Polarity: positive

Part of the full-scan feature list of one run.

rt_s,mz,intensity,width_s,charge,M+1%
972,338.341,4.8e1,25,-,-
972,621.615,4.5e1,5,-,-
972,494.464,3.8e1,8,-,-
972,635.625,3.6e1,5,-,-
972,688.665,3.4e1,4,1,62
972,659.621,2.9e1,3,-,-
972,541.539,2.7e1,3,-,-
972,716.703,2.4e1,4,-,-
972,675.674,2.2e1,5,-,-
972,147.929,1.6e1,4,-,-
972,454.439,1.2e1,6,-,-
972,579.568,6.3e1,28,-,-
972,520.484,5.3e1,4,-,-
972,569.588,4.9e1,10,-,-
972,551.527,4.7e1,9,-,-
972,642.598,3.8e1,4,-,-
972,700.653,2.3e1,3,-,-
972,421.332,2.1e1,3,-,-
972,507.452,1.4e1,3,-,-
973,533.493,1.9e1,7,-,-
973,730.726,1.7e1,4,-,-
973,438.396,1.4e1,5,-,-
973,115.085,1.3e1,5,-,-
973,752.718,1.2e1,4,-,-
973,140.963,1.1e1,5,-,-
973,676.664,4.7e1,6,-,-
973,547.504,2.9e1,3,-,-
973,679.703,2.0e1,5,-,-
973,717.697,1.4e1,5,-,-
974,660.635,5.1e1,8,-,-
974,579.560,4.9e1,4,-,-
974,504.447,2.8e1,6,-,-
974,500.514,2.5e1,9,-,-
974,443.337,2.4e1,8,-,-
974,466.429,2.2e1,5,-,-
974,571.501,1.4e1,5,-,-
974,534.502,6.0e1,39,-,-
974,555.564,4.6e1,11,-,-
974,623.635,3.9e1,4,-,-
974,667.671,2.4e1,5,-,-
974,112.519,2.3e1,6,-,-
974,407.329,2.0e1,3,-,-
974,481.454,1.7e1,4,-,-
974,543.569,1.2e1,6,-,-
975,146.981,5.0e1,6,-,-
975,265.966,2.7e1,8,-,-
975,677.668,2.4e1,3,-,-
975,485.373,1.7e1,5,-,-
975,393.291,1.2e1,6,-,-
975,614.560,5.5e1,16,-,-
975,146.983,5.2e1,11,-,-
975,111.519,3.3e1,16,-,-
975,530.459,2.5e1,4,-,-
975,147.939,1.7e1,4,-,-
975,306.906,1.2e1,4,-,-
976,633.620,4.3e1,8,-,-
976,635.636,4.2e1,4,-,-
976,545.492,2.1e1,6,-,-
976,706.698,2.0e1,5,-,-
976,454.449,1.3e1,5,-,-
976,515.362,1.3e1,5,-,-
976,636.642,6.4e1,14,-,-
976,496.493,4.7e1,4,1,43
976,678.691,3.4e1,5,-,-
976,670.634,3.0e1,6,-,-
976,518.462,2.9e1,11,-,-
976,641.573,1.5e1,3,-,-
977,631.596,3.8e1,7,-,-
977,625.646,3.0e1,9,-,-
977,304.897,2.5e1,4,-,-
977,567.565,5.4e1,13,-,-
977,662.662,5.3e1,8,-,-
977,577.549,5.0e1,22,-,-
977,674.643,4.5e1,6,-,-
977,525.522,3.7e1,16,-,-
977,523.504,3.1e1,8,-,-
977,659.619,2.9e1,4,-,-
978,526.534,6.6e1,10,-,-
978,540.546,6.6e1,4,-,-
978,617.582,4.6e1,11,-,-
978,626.559,2.7e1,6,-,-
978,640.663,2.4e1,4,-,-
978,142.993,1.6e1,13,-,-
978,449.353,1.4e1,3,-,-
978,574.521,4.9e1,5,-,-
978,569.578,4.2e1,10,-,-
978,654.608,3.3e1,6,-,-
978,492.451,3.2e1,6,-,-
978,570.593,2.8e1,4,-,-
978,485.364,2.6e1,7,-,-
978,547.498,2.4e1,7,-,-
978,504.454,2.2e1,6,-,-
978,566.889,2.1e1,5,-,-
978,163.991,1.8e1,5,-,-
979,636.634,6.0e1,5,-,-
979,574.532,5.9e1,11,-,-
979,621.617,4.5e1,16,-,-
979,589.551,3.5e1,7,-,-
979,265.962,3.0e1,5,-,-
979,480.440,2.5e1,6,-,-
979,136.020,2.4e1,7,-,-
979,498.905,2.1e1,8,-,-
979,454.440,2.0e1,6,-,-
979,679.703,1.4e1,3,-,-
979,607.601,6.0e1,6,-,-
979,663.458,1.5e1,4,-,-
980,522.502,6.1e1,24,-,-
980,549.528,3.0e1,6,-,-
980,487.367,2.6e1,4,-,-
980,521.484,2.5e1,9,-,-
980,427.320,2.2e1,2,-,-
980,112.515,1.6e1,4,-,-
980,140.961,1.1e1,3,-,-
980,660.649,5.1e1,6,1,55
980,512.521,4.8e1,4,-,-
980,619.607,4.4e1,7,-,-
980,498.506,3.5e1,3,-,-
980,115.088,2.7e1,12,-,-
980,519.483,1.7e1,5,-,-
980,533.482,1.6e1,7,-,-
981,624.635,5.0e1,4,-,-
981,676.668,4.8e1,5,-,-
981,609.611,4.6e1,20,-,-
981,678.674,4.4e1,5,-,-
981,186.980,4.3e1,3,-,-
981,672.639,4.3e1,8,-,-
981,628.582,3.8e1,7,-,-
981,482.469,3.2e1,14,-,-
981,561.518,2.7e1,7,-,-
981,385.287,2.4e1,4,-,-
981,500.514,2.1e1,6,-,-
981,514.537,1.7e1,6,-,-
981,313.236,1.6e1,6,-,-
981,740.696,1.4e1,5,-,-
981,581.583,5.4e1,11,-,-
981,607.594,5.4e1,11,-,-
981,555.559,3.6e1,10,-,-
981,698.654,2.5e1,5,-,-
981,516.456,1.8e1,12,-,-
982,565.551,5.6e1,13,-,-
982,508.490,5.2e1,12,-,-
982,605.581,4.7e1,11,-,-
982,441.344,4.2e1,5,-,-
982,635.638,3.9e1,7,-,-
982,603.566,3.3e1,12,-,-
982,601.552,2.7e1,5,-,-
982,113.019,2.0e1,6,-,-
982,452.418,1.8e1,4,-,-
982,531.391,1.5e1,4,-,-
982,515.356,1.2e1,3,-,-
982,729.700,1.1e1,5,-,-
982,498.497,4.0e1,10,-,-
982,637.632,3.3e1,4,-,-
982,494.473,3.0e1,2,-,-
982,709.763,1.4e1,6,-,-
983,610.625,6.5e1,5,1,46
983,537.515,4.1e1,14,-,-
983,572.519,3.9e1,13,-,-
983,430.909,3.6e1,7,-,-
983,688.676,3.2e1,13,-,-
983,452.297,2.0e1,4,-,-
983,510.501,5.6e1,5,-,-
983,664.670,5.2e1,12,-,-
983,660.639,4.8e1,18,-,-
983,600.551,4.5e1,13,-,-
983,649.646,4.1e1,10,-,-
983,591.565,3.7e1,3,-,-
983,506.465,3.4e1,9,-,-
983,523.498,2.8e1,14,-,-
983,656.609,2.4e1,3,-,-
983,667.694,2.2e1,8,-,-
983,712.702,2.2e1,4,-,-
983,142.961,1.5e1,8,-,-
983,490.435,1.5e1,6,-,-
984,540.547,6.5e1,16,-,-
984,560.520,5.4e1,6,-,-
984,553.553,4.9e1,5,-,-
984,223.985,2.5e1,7,-,-
984,478.437,2.1e1,7,-,-
984,497.494,2.0e1,5,-,-
984,702.855,1.4e1,7,-,-
984,663.445,1.3e1,6,-,-
984,401.942,1.3e1,6,-,-
984,406.336,6.6e1,9,-,-
984,184.987,5.6e1,5,-,-
984,662.659,5.4e1,9,-,-
984,182.981,5.2e1,9,-,-
984,700.672,2.9e1,10,-,-
984,149.935,1.9e1,11,-,-
985,624.643,5.7e1,11,-,-
985,633.610,4.7e1,9,-,-
985,664.683,4.2e1,4,-,-
985,837.590,4.1e1,3,-,-
985,631.599,3.2e1,5,-,-
985,186.983,2.8e1,6,-,-
985,453.786,2.7e1,5,-,-
985,651.658,2.6e1,3,-,-
985,677.673,2.3e1,6,-,-
985,559.502,1.8e1,4,-,-
985,149.931,1.2e1,7,-,-
